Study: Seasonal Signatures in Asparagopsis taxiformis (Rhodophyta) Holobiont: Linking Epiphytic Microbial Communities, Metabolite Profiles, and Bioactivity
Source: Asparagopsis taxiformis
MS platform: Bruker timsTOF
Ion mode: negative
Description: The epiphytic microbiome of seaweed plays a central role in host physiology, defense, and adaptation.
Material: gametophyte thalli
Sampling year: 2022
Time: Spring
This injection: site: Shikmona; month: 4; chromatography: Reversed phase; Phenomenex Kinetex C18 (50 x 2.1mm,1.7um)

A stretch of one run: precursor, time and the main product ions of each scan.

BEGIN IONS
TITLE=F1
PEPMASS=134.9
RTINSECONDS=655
134.9 100
100.9 10
END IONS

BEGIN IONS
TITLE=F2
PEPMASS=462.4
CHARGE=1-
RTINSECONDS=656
462.4 100
404.3 10
349.1 11
184.1 82
166.1 57
124.0 11
113.0 28
112.0 88
END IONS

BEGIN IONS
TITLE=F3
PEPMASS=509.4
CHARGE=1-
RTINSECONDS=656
509.3 65
509.3 62
433.3 78
363.2 100
116.9 49
END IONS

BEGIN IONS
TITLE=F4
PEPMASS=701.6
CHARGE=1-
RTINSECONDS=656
643.6 12
642.6 50
641.6 100
312.3 2
END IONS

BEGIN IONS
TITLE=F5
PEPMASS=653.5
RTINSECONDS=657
617.5 7
485.3 11
484.3 23
313.3 28
312.3 100
189.0 21
126.9 30
116.9 9
115.0 7
END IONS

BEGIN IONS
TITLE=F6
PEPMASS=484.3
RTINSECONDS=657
216.0 100
126.9 97
END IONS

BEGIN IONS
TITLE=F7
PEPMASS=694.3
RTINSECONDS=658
605.4 79
365.2 75
333.2 98
281.2 77
126.9 100
116.9 73
END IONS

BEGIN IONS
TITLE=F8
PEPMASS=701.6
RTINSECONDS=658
643.6 14
642.6 43
641.6 100
312.3 2
END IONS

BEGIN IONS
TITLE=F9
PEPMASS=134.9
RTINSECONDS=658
134.9 100
118.9 9
END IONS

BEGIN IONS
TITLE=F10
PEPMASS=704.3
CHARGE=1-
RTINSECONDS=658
645.6 4
644.6 12
643.6 35
642.6 100
641.6 20
312.3 6
126.9 2
END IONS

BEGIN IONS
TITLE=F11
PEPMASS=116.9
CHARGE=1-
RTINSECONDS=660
116.9 100
100.9 33
END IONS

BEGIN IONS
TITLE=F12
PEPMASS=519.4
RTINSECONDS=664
474.4 40
473.4 100
270.3 5
219.1 4
END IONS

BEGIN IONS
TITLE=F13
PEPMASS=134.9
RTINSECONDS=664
134.9 100
100.9 6
END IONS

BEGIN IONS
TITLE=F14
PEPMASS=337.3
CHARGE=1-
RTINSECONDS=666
337.3 100
228.0 2
END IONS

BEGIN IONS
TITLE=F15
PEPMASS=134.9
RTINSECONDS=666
134.9 100
END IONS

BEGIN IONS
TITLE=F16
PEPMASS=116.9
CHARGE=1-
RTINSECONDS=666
116.9 100
100.9 31
END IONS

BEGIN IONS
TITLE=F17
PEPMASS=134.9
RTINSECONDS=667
134.9 100
END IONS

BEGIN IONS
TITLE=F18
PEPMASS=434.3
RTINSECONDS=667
338.3 34
337.3 100
END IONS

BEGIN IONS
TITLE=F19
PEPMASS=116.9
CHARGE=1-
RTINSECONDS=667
116.9 100
100.9 35
END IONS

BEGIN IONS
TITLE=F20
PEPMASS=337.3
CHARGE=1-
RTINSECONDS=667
337.3 100
336.3 4
END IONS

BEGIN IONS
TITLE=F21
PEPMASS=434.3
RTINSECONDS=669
359.0 18
338.3 26
337.3 19
337.3 100
312.3 44
116.9 26
END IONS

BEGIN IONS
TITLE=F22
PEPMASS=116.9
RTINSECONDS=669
116.9 100
100.9 39
END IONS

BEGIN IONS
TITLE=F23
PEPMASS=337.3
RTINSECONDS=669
337.3 100
336.3 5
END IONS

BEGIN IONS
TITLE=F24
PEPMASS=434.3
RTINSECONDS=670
338.3 36
337.3 100
312.3 40
END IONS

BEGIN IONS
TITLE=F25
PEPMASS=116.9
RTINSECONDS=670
116.9 100
100.9 35
100.5 1
END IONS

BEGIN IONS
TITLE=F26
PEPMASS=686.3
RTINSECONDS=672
686.4 6
642.6 38
641.6 100
456.2 5
126.9 4
117.9 4
END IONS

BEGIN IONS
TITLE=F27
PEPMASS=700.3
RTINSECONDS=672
642.6 38
641.6 100
312.3 4
126.9 2
END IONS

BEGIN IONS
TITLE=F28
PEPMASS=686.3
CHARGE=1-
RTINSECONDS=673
642.6 34
641.6 100
312.3 4
126.9 4
116.9 4
END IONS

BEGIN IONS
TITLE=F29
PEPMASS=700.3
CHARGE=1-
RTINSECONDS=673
642.6 30
641.6 100
312.3 4
END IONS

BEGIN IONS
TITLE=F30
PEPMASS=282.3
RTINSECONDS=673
233.8 100
END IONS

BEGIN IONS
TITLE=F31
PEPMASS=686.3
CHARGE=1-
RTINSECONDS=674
643.6 7
642.6 41
641.6 100
476.3 5
312.3 15
134.9 9
126.9 7
116.9 5
END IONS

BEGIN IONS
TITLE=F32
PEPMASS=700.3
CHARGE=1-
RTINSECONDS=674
642.6 28
641.6 100
313.3 2
312.3 8
END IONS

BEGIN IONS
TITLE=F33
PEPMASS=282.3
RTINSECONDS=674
282.3 100
281.2 87
END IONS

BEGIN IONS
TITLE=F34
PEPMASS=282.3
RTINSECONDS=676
282.3 95
281.3 100
END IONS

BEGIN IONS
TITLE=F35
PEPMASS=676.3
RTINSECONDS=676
129.1 35
126.9 100
END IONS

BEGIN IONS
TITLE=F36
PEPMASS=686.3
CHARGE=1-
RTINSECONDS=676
642.6 28
641.6 100
313.3 3
312.3 11
134.9 3
116.9 5
END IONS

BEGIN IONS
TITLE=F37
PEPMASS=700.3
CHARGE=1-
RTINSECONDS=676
643.6 2
642.6 28
641.6 100
313.3 4
312.3 13
END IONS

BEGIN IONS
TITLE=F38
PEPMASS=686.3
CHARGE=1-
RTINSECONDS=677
642.6 27
641.6 100
516.3 4
312.3 13
134.9 7
126.9 8
116.9 8
END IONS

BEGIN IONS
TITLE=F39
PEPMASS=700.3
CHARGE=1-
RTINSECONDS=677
642.6 28
641.6 100
496.3 2
476.3 3
312.3 11
END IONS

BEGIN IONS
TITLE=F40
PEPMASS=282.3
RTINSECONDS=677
281.2 100
END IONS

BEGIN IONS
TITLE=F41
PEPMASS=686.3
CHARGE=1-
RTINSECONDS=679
642.6 41
641.6 100
391.0 3
313.3 4
312.3 11
126.9 5
END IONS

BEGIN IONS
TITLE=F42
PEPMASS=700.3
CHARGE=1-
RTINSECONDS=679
642.6 31
641.6 100
312.3 13
END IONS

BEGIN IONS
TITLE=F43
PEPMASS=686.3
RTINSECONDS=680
642.6 28
641.6 100
313.3 6
312.3 10
134.9 8
END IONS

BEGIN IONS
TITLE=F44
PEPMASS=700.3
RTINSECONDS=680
642.6 23
641.6 100
313.3 2
312.3 11
END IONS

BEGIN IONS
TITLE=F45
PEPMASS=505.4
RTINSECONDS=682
427.4 100
371.3 82
215.0 64
END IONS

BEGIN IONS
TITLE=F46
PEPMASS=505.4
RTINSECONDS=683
428.4 26
427.4 64
371.3 100
167.5 20
END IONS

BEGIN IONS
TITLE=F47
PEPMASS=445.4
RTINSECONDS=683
427.4 98
371.3 100
END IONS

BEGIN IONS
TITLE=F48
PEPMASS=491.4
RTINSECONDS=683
445.3 49
371.3 100
163.1 46
END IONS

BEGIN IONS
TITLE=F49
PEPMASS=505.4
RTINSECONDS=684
428.4 23
427.4 57
409.4 19
371.3 100
END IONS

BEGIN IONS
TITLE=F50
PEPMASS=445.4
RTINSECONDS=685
372.3 51
371.3 100
END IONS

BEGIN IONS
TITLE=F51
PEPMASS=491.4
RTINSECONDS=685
126.9 100
END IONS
